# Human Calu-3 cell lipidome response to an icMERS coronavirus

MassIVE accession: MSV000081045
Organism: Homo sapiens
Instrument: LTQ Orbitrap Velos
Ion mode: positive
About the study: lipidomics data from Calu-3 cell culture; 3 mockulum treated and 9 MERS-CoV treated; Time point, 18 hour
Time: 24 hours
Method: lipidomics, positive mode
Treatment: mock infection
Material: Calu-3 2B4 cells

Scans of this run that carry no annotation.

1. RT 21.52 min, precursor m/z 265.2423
m/z 95.0591  9; 109.0422  10; 110.0275  8; 123.0848  8; 124.0627  9; 136.0871  6; 137.0677  7; 138.0822  6; 149.1233  8; 150.0717  11; 151.1089  6; 152.0949  6; 163.0888  7; 164.1258  11; 166.1171  8; 176.1885  7; 246.2448  100; 247.2343  28.

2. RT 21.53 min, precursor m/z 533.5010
m/z 90.9317  5; 96.1056  5; 104.1068  37; 105.1105  9; 112.0905  5; 129.0143  6; 155.0834  6; 197.0812  5; 258.2893  5; 330.7296  5; 336.3147  6; 415.8624  6; 473.2594  9; 474.2668  100; 474.8723  25.

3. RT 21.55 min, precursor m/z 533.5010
m/z 219.2320  2; 245.2621  5; 254.2372  74; 255.0347  2; 263.2928  12; 280.2700  100; 459.4268  4; 473.3888  10; 474.3599  10; 475.4649  3; 487.4608  3; 497.5210  4; 498.4898  2; 515.5040  13; 516.4951  11; 524.9766  9.

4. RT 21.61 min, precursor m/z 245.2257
m/z 95.0625  10; 107.0031  9; 109.0388  11; 119.0234  17; 121.0283  29; 123.0252  16; 132.9973  42; 135.0393  26; 137.0166  11; 147.0358  61; 149.0558  41; 161.0346  95; 163.0960  56; 175.0825  100; 177.1754  12; 189.0766  65; 203.1084  30; 217.1200  33.

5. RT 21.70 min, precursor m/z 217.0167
m/z 105.0226  8; 117.1451  2; 118.9895  41; 131.1635  4; 133.0291  100; 147.0598  85; 155.1094  8; 157.1412  10; 161.0724  45; 173.0494  5; 175.1913  26; 189.1757  6; 199.0817  12.

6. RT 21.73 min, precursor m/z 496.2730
m/z 104.1068  38; 184.0732  100; 217.0193  3; 258.1073  3; 313.2715  3; 364.0195  2; 478.3259  9.

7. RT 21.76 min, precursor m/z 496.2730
m/z 104.0649  4; 184.0033  20; 216.9450  44; 302.2025  52; 324.3077  2; 328.0390  2; 363.4122  2; 364.2986  3; 414.8831  2; 435.4697  4; 436.3930  4; 438.4333  5; 440.3097  5; 452.1827  3; 477.4237  4; 478.3735  100; 479.4354  29.

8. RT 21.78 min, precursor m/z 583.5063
m/z 219.0823  33; 226.1128  12; 304.2398  16; 325.1273  12; 395.3731  14; 460.4468  100; 483.2583  30; 486.3226  21; 498.2863  39; 499.3491  18; 523.3140  52; 524.2455  12; 525.2372  15; 539.3803  14; 541.3941  12; 553.4719  19; 565.4019  100; 566.4343  56.

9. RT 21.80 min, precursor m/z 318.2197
m/z 168.0566  4; 191.1924  10; 206.1856  6; 230.2769  7; 233.0522  5; 255.2708  6; 258.2574  10; 263.8171  4; 268.2723  5; 273.2341  4; 275.2754  6; 276.3215  10; 283.2544  10; 285.3294  8; 290.2757  7; 300.2646  100; 301.2595  56; 302.0302  5.

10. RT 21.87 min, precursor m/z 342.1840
m/z 123.1535  4; 165.1492  3; 216.2396  3; 244.1789  6; 245.1077  5; 246.1017  17; 261.2386  6; 278.3504  13; 284.3000  7; 286.2175  9; 297.3414  4; 299.3202  12; 300.2848  10; 312.3793  4; 313.3110  4; 324.3444  100; 325.3044  15; 340.2979  4.

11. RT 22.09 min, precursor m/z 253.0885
m/z 58.9738  23; 83.0706  4; 95.1236  6; 111.1241  7; 123.1193  8; 137.1053  5; 138.1187  4; 151.0557  11; 169.0560  7; 179.1400  8; 193.0535  23; 195.0042  39; 196.1007  10; 207.1937  6; 210.9635  35; 234.2110  6; 235.1565  100; 236.2064  10.

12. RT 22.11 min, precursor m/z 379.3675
m/z 100.0806  5; 149.0740  5; 163.1499  6; 203.1964  7; 235.2571  5; 251.2084  5; 263.2379  6; 287.2253  33; 305.2261  7; 319.1933  51; 321.2796  16; 323.2557  12; 333.2897  8; 337.2830  6; 347.3711  6; 361.3952  100; 362.3737  11; 371.0521  7.

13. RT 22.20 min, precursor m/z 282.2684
m/z 128.0286  2; 142.0413  2; 152.1351  2; 156.1585  2; 164.1235  2; 166.0842  2; 171.0885  2; 184.1829  2; 185.1252  2; 222.1892  4; 245.1719  3; 246.2022  47; 247.1743  21; 263.2783  5; 264.2055  100; 265.1936  46.

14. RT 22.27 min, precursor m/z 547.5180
m/z 245.1591  7; 263.1841  14; 268.2255  37; 280.2105  100.

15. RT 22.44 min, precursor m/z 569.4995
m/z 302.2744  10; 435.3507  11; 457.4221  8; 465.3507  71; 469.3633  13; 482.4667  8; 483.3117  100; 484.2809  14; 485.3760  13; 493.7364  7; 509.3262  23; 511.3101  12; 523.4316  9; 533.5634  8; 551.3744  44; 552.3640  35; 553.3810  22; 560.2473  7.

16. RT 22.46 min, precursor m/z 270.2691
m/z 150.1056  2; 157.1199  2; 165.1068  2; 185.1008  2; 214.1763  3; 233.1908  6; 234.2036  11; 235.1921  54; 252.2151  22; 253.2205  100.

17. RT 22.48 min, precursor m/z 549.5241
m/z 263.2657  7; 264.2205  9; 265.2967  6; 268.2837  20; 269.2672  37; 270.2449  19; 280.2335  46; 281.2965  100; 282.3039  57; 444.4164  13; 461.4442  5; 462.3434  6; 464.3543  3; 475.2290  2; 489.3736  9; 491.4124  5; 531.4719  28; 532.5203  11.

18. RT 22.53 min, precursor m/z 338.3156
m/z 92.9438  47; 95.0851  86; 97.1016  66; 124.9528  47; 128.9526  85; 146.0547  49; 157.1393  50; 172.0070  96; 186.0224  100; 240.0699  70; 282.1160  56; 296.2944  66; 306.2972  50.

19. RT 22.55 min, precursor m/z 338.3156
m/z 124.0969  10; 170.1526  8; 177.0764  8; 207.1337  9; 226.0548  11; 240.1477  14; 250.1238  9; 254.1308  13; 268.2959  9; 278.1150  12; 280.2739  12; 292.2077  10; 294.9798  8; 296.2761  26; 302.3445  18; 310.2619  14; 320.2053  100; 321.3010  66.

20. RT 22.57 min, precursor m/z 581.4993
m/z 184.0339  18; 302.2518  20; 314.2765  13; 352.3641  17; 393.3661  27; 407.3975  13; 484.3651  18; 495.5923  16; 497.2841  16; 507.2888  21; 521.5131  43; 522.4245  14; 523.5310  27; 525.4565  26; 533.5197  13; 536.5701  16; 563.4027  100; 564.3569  41.

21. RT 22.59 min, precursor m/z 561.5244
m/z 245.2398  6; 246.2462  8; 263.2354  10; 264.1627  19; 265.2736  10; 280.2299  64; 281.2133  100; 282.3069  64; 421.4402  5; 443.3221  13; 461.3218  30; 501.4387  9; 502.4013  6; 503.3997  10; 504.4109  6; 526.3890  13; 543.3818  40; 544.4699  36.

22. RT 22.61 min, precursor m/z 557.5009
m/z 290.2884  28; 295.2188  10; 307.1962  9; 311.2689  12; 363.3062  13; 427.3987  12; 469.3248  10; 472.2679  14; 473.2097  10; 476.1823  11; 481.3974  11; 497.2285  24; 498.5400  25; 499.4149  29; 516.1912  10; 522.4421  10; 539.3997  41; 540.3542  100.

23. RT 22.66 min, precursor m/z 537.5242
m/z 233.2419  2; 234.2225  3; 251.1693  2; 252.2047  3; 268.2054  56; 269.2256  100; 270.2426  50; 477.3077  5; 504.2665  2; 519.4508  14; 520.2869  6.

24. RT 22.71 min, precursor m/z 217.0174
m/z 57.0284  7; 85.0841  5; 89.1079  5; 114.0937  5; 119.0360  33; 133.0763  78; 147.1576  73; 155.0174  62; 157.0925  100; 157.9709  7; 159.1028  5; 161.1100  28; 173.0728  77; 175.0702  18; 176.0273  22; 189.1807  13; 198.2036  5; 199.1221  41.

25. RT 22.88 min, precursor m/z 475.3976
m/z 209.2144  5; 291.2872  2; 321.2982  32; 322.2866  5; 363.3152  100; 364.3417  15; 376.4357  2; 419.3109  18; 457.3506  11; 458.4061  6; 459.4454  2; 460.5290  21; 461.5616  7.

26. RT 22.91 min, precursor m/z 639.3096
m/z 337.0241  4; 338.0279  4; 339.0287  3; 393.0870  7; 394.0902  11; 395.0916  10; 470.1235  2; 471.1234  4; 525.1809  3; 526.1840  18; 527.1865  35; 582.2465  23; 583.2489  100; 639.3128  11.

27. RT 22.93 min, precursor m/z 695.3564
m/z 184.0746  12; 228.1069  12; 320.1781  12; 537.4990  14; 579.4839  16; 597.5453  19; 598.2708  13; 607.5699  17; 610.5361  27; 635.5474  13; 637.3630  68; 656.6419  100; 658.9908  37; 660.3306  16; 677.6429  45; 678.5301  12; 686.9106  42; 688.7513  13.

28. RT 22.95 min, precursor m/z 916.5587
m/z 393.0869  6; 525.1802  22; 581.2433  100; 637.3059  34.

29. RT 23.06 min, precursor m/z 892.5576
m/z 256.2635  13; 393.0866  6; 525.1797  22; 581.2432  100; 637.3059  30.

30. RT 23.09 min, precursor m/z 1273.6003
m/z 115.1325  2; 393.0875  8; 469.1171  2; 525.1782  24; 581.2430  100; 637.3044  29; 661.5687  2.

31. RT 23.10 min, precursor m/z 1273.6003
m/z 469.1461  3; 525.2053  14; 581.2875  41; 637.3416  100.

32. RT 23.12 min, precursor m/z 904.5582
m/z 268.2636  3; 393.0865  6; 525.1802  22; 581.2432  100; 637.3058  33.

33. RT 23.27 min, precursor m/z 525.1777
m/z 239.8315  11; 295.9449  3; 413.7832  14; 469.1402  73; 469.7448  100.

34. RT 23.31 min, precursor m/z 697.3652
m/z 147.1172  7; 239.0476  3; 337.0243  34; 393.0869  43; 469.1163  12; 525.1802  69; 566.7794  2; 581.2431  100; 637.3085  5; 659.2872  6.

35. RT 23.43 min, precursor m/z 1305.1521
m/z 393.4152  4; 525.3733  2; 566.3427  2; 581.3939  8; 606.7350  4; 637.4606  19; 638.4203  2; 659.3101  3; 986.8409  100; 987.5239  48; 990.2371  3; 1074.0366  3; 1178.8519  2; 1257.0662  3; 1261.4810  5; 1269.8701  3; 1277.1885  4.

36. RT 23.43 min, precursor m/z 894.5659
m/z 256.2635  15; 257.2670  11; 337.0242  4; 393.0881  8; 394.0891  9; 395.0898  4; 470.1183  4; 493.1125  23; 525.1786  15; 526.1832  28; 527.1858  17; 581.2428  37; 582.2455  100; 583.2480  88; 637.3043  5; 638.3089  19; 639.3115  25; 659.2878  16.

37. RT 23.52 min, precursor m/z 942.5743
m/z 306.8519  6; 341.7408  2; 393.0847  6; 525.1805  19; 539.7057  2; 581.2425  100; 596.3589  2; 624.2228  2; 637.3052  34; 659.2828  2; 678.6587  2; 857.5134  4.

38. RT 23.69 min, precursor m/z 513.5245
m/z 151.1732  3; 210.8892  3; 233.9680  3; 256.2635  55; 257.2668  100; 258.2701  51; 309.2933  3; 453.9836  3; 456.5440  3.

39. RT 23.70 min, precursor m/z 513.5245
m/z 256.2650  55; 257.2719  100; 258.2506  53; 495.5670  2.

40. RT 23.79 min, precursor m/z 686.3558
m/z 184.0462  6; 355.1409  3; 429.0851  7; 430.2800  3; 431.1426  18; 459.2938  4; 546.4005  88; 547.4867  4; 583.1890  10; 601.2652  3; 626.5070  5; 627.3804  7; 628.6112  4; 642.0124  4; 654.4759  3; 668.4113  25; 669.4203  100; 670.7200  4.

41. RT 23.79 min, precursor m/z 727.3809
m/z 108.9121  6; 153.8034  5; 202.8987  7; 232.0806  6; 262.0887  5; 268.7352  6; 272.9780  6; 362.3032  5; 369.1861  9; 505.9595  6; 542.2123  6; 557.2133  7; 613.2682  35; 669.3307  100; 727.3800  23.

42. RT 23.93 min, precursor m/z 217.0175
m/z 107.0886  4; 111.0843  5; 114.0994  4; 119.0354  11; 133.0569  21; 147.1255  10; 155.0281  56; 156.0670  6; 157.0391  79; 158.0339  5; 159.1940  9; 173.1510  26; 175.1976  29; 176.0322  20; 181.1656  5; 189.1403  11; 198.1952  6; 199.0929  100.

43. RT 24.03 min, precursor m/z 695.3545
m/z 273.7359  15; 294.9965  24; 439.3048  21; 440.2224  40; 461.5253  22; 497.2144  12; 597.5752  24; 610.3799  23; 621.6459  12; 635.3622  36; 637.5425  44; 639.6359  14; 651.3692  17; 652.3210  18; 659.4774  15; 663.4856  20; 677.4321  100; 678.8941  20.

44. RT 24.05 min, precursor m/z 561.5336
m/z 256.2672  27; 289.2111  11; 294.2424  14; 306.2362  73; 352.3400  21; 443.3676  23; 461.2796  32; 473.4036  10; 474.4102  13; 475.9272  19; 485.4242  14; 501.4184  19; 502.4919  12; 503.3188  27; 531.3273  13; 543.4626  100; 544.3901  50; 545.1877  15.

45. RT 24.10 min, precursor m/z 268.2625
m/z 81.0574  4; 83.0783  6; 88.1143  10; 102.0400  7; 109.0695  5; 111.0725  6; 121.0071  5; 123.1570  4; 125.0425  4; 135.0247  8; 163.1390  6; 170.0881  4; 177.1488  4; 186.1896  4; 212.2124  7; 233.1714  60; 251.1872  100; 268.2614  50.

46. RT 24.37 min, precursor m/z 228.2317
m/z 83.0615  4; 88.0838  28; 95.1275  4; 99.0812  4; 102.1138  21; 116.0565  5; 128.1423  7; 129.0995  4; 130.1169  5; 151.0915  6; 169.0724  10; 170.1450  12; 175.1740  37; 186.1184  23; 192.1620  17; 193.1258  75; 210.1693  62; 211.1183  100.

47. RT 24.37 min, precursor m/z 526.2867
m/z 167.9798  22; 184.0734  5; 185.9902  2; 465.2351  100; 470.1214  3; 483.2461  4; 526.2875  73.

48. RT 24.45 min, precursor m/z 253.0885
m/z 59.0817  35; 111.0667  6; 123.0501  10; 138.1051  10; 151.0501  12; 165.0804  5; 169.0675  8; 177.1581  6; 179.2025  5; 192.9971  29; 193.9886  6; 194.9486  77; 195.9792  17; 207.0270  9; 211.0083  46; 217.1382  14; 235.1467  100; 236.1721  21.

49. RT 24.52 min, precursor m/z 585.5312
m/z 227.2052  5; 284.2802  5; 304.2417  11; 455.4871  10; 487.3898  6; 500.5182  8; 504.4348  7; 525.4354  6; 526.3542  51; 527.4269  59; 528.3865  14; 529.2355  6; 543.5616  5; 550.5360  7; 567.4887  47; 568.3932  46; 576.9120  7; 585.5243  100.

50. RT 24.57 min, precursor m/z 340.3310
m/z 109.1262  6; 123.0514  7; 181.1877  6; 186.0463  9; 200.0823  8; 228.0529  11; 242.1610  9; 256.1697  7; 270.2165  6; 291.3322  21; 298.3505  27; 304.3240  7; 305.3465  6; 309.3680  8; 312.3839  84; 322.3796  100; 323.3782  34; 324.8247  6.

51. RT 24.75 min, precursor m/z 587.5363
m/z 282.2399  43; 306.2981  74; 370.2900  11; 397.3052  10; 446.5143  42; 447.3922  13; 460.9418  11; 489.4366  10; 513.3317  14; 527.5331  26; 529.6205  23; 541.3292  14; 543.6472  10; 551.4733  20; 552.3274  9; 569.4679  100; 570.5273  37; 579.5613  11.

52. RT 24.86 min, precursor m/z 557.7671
m/z 255.2515  11; 371.3923  13; 411.3723  10; 416.7257  28; 425.3554  15; 483.4164  18; 497.3873  48; 498.3457  12; 499.4689  18; 513.5046  18; 516.1035  10; 521.5410  20; 522.5406  21; 523.5476  12; 539.4578  100; 540.5146  86; 541.5124  22; 549.2542  11.

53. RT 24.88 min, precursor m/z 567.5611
m/z 282.2486  24; 283.2202  67; 284.2494  100; 285.1939  81; 286.3347  17; 361.0534  10; 377.2119  10; 395.2611  11; 426.3171  21; 482.2471  10; 493.4202  10; 495.3700  31; 506.2780  10; 507.3842  47; 509.3807  16; 531.4719  12; 549.4313  77; 550.4584  14.

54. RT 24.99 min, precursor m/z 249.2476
m/z 121.0877  21; 122.0369  36; 135.0498  50; 136.0607  78; 137.1111  42; 149.0640  47; 150.0814  100; 151.0824  58; 152.0698  20; 163.0881  33; 164.1234  68; 165.0771  46; 166.1186  20; 178.1233  62; 179.1186  41; 192.1401  39; 193.1090  37; 207.1566  22.

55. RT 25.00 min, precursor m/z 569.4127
m/z 103.9210  43; 117.9652  32; 143.0693  60; 209.0809  48; 247.8941  35; 253.8913  42; 288.2878  61; 288.8913  100; 355.3068  46; 431.0427  44; 481.4327  38.

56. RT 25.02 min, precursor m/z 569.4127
m/z 284.3113  5; 285.3572  7; 288.2897  100; 379.3601  5; 381.3647  6; 428.4509  14; 429.4212  8; 481.4577  7; 484.2421  5; 506.4692  4; 508.2360  4; 509.3205  23; 511.3280  5; 525.4712  5; 533.5405  7; 551.3792  44; 552.4759  18; 560.0473  8.

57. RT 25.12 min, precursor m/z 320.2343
m/z 113.0290  9; 121.1358  9; 191.1597  8; 194.2383  12; 206.9659  10; 220.1922  13; 229.2092  8; 231.9161  10; 250.2165  13; 260.2199  27; 263.2862  14; 264.2413  12; 274.2227  10; 276.1499  8; 285.2982  12; 288.3091  14; 302.2865  100; 303.2964  72.

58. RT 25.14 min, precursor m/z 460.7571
m/z 148.9930  14; 152.8718  14; 178.9761  14; 181.0845  19; 195.1382  28; 196.9893  19; 222.9780  16; 255.1192  36; 282.0097  15; 306.3158  55; 341.3009  24; 357.1043  14; 404.2022  23; 417.2376  24; 418.2022  100; 433.2166  39; 442.3375  47; 443.3574  21.

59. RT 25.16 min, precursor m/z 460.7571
m/z 195.1039  6; 313.3410  7; 329.4078  7; 340.3853  6; 373.3552  11; 387.3613  14; 400.4226  12; 401.4371  17; 403.3181  8; 404.4304  16; 405.2875  5; 417.3449  17; 418.3710  17; 433.3054  8; 442.4060  38; 443.3902  100; 444.4679  18; 452.0119  8.

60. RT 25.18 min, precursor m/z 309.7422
m/z 95.1143  10; 109.0522  15; 123.0710  8; 151.1600  11; 165.1628  12; 193.0657  11; 207.2268  10; 249.2962  9; 250.1462  12; 251.1383  12; 253.2385  18; 265.2294  11; 275.3233  19; 280.2917  16; 282.3058  10; 291.2537  100; 292.2675  56; 293.3206  45.

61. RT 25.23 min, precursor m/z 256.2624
m/z 88.0385  21; 97.0812  6; 102.0478  16; 109.0778  4; 116.1524  9; 128.1259  4; 137.0859  7; 144.1392  5; 158.1848  5; 186.2249  4; 196.1643  5; 200.2192  4; 214.2583  4; 219.2546  7; 220.2608  50; 221.1944  22; 238.1455  100; 239.1501  58.

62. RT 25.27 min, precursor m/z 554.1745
m/z 271.3127  5; 282.2806  5; 283.2764  11; 284.3028  7; 327.2990  2; 369.3630  5; 498.4698  2; 535.4879  4; 536.4412  17; 537.4936  100.

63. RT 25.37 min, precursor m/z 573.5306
m/z 253.2724  10; 292.1332  18; 304.2876  100; 328.2705  8; 334.2934  12; 383.3416  8; 425.3583  8; 433.9827  51; 441.3548  10; 488.1905  15; 499.4070  11; 513.3909  29; 514.4250  25; 515.4827  10; 538.4757  26; 555.5400  67; 556.5998  66; 557.5217  9.

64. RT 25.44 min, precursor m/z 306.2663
m/z 155.8687  3; 179.7967  2; 306.2656  100.

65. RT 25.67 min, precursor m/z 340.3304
m/z 185.9103  12; 228.1227  7; 248.2484  5; 266.3130  19; 267.2742  7; 269.2794  5; 279.3102  4; 280.1917  11; 282.2466  4; 284.2666  6; 287.1076  4; 294.3105  5; 298.2115  7; 305.1569  5; 309.3243  8; 310.3418  26; 322.2988  100; 323.2627  34.

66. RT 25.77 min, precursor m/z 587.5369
m/z 132.9657  8; 196.1120  9; 203.1794  10; 244.8475  9; 318.2827  11; 364.8761  9; 466.0694  8; 531.2646  100; 532.2652  15.

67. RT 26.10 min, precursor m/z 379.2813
m/z 165.1325  6; 179.0206  5; 267.1347  5; 277.2711  6; 279.1931  4; 291.2549  10; 295.2806  6; 305.1964  6; 319.2631  10; 320.2672  23; 321.3479  9; 323.1811  16; 333.3378  7; 337.6710  5; 343.3433  11; 349.3923  4; 361.2657  100; 362.3330  8.

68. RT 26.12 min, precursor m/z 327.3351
m/z 122.9902  9; 136.9870  13; 175.0486  17; 197.0452  17; 239.1321  15; 243.1799  22; 250.9712  100; 253.2175  16; 267.0815  42; 268.2089  12; 269.2619  28; 281.2551  22; 282.3182  26; 285.3068  8; 291.2975  9; 299.2930  21; 309.2520  96; 310.3422  43.

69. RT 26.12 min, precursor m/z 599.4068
m/z 186.1120  2; 219.1744  77; 220.1777  100; 221.1809  36; 243.1559  3; 548.0043  2; 556.2033  2.

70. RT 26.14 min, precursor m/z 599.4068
m/z 203.0370  3; 204.0645  3; 219.0821  92; 220.0865  100; 221.0968  42; 525.1672  5; 526.1916  9; 539.3526  3; 580.6521  3; 581.5864  16; 582.4285  30; 590.7653  4.

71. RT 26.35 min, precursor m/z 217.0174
m/z 107.0558  3; 109.1263  2; 111.0695  5; 114.0516  5; 115.0466  4; 119.1616  6; 129.1035  3; 133.1163  3; 135.0786  13; 147.0735  7; 155.1175  40; 157.0529  100; 158.0559  12; 173.0390  39; 175.1812  46; 176.0284  16; 189.2244  9; 199.0629  75.

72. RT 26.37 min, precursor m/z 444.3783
m/z 176.9146  7; 311.2713  100; 370.3049  2; 384.3089  6; 388.2412  3; 408.4110  2; 426.3661  12; 427.3112  11.

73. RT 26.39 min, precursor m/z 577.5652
m/z 184.0772  5; 239.2253  5; 265.2876  6; 270.2601  15; 273.2515  10; 282.2944  48; 291.2608  14; 296.3153  54; 308.3033  100; 392.4128  4; 492.2584  4; 517.4166  10; 518.5248  5; 522.3713  5; 559.4787  19; 560.4332  16; 561.3432  3; 569.0990  9.

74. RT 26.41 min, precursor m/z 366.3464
m/z 123.0377  13; 226.1690  8; 240.2286  14; 254.2399  12; 268.2145  6; 282.2336  17; 292.2927  7; 296.3470  16; 307.1615  8; 308.3279  22; 309.1478  7; 310.3125  14; 311.3025  7; 324.3657  18; 330.3705  12; 331.3400  11; 348.3452  100; 349.2585  28.
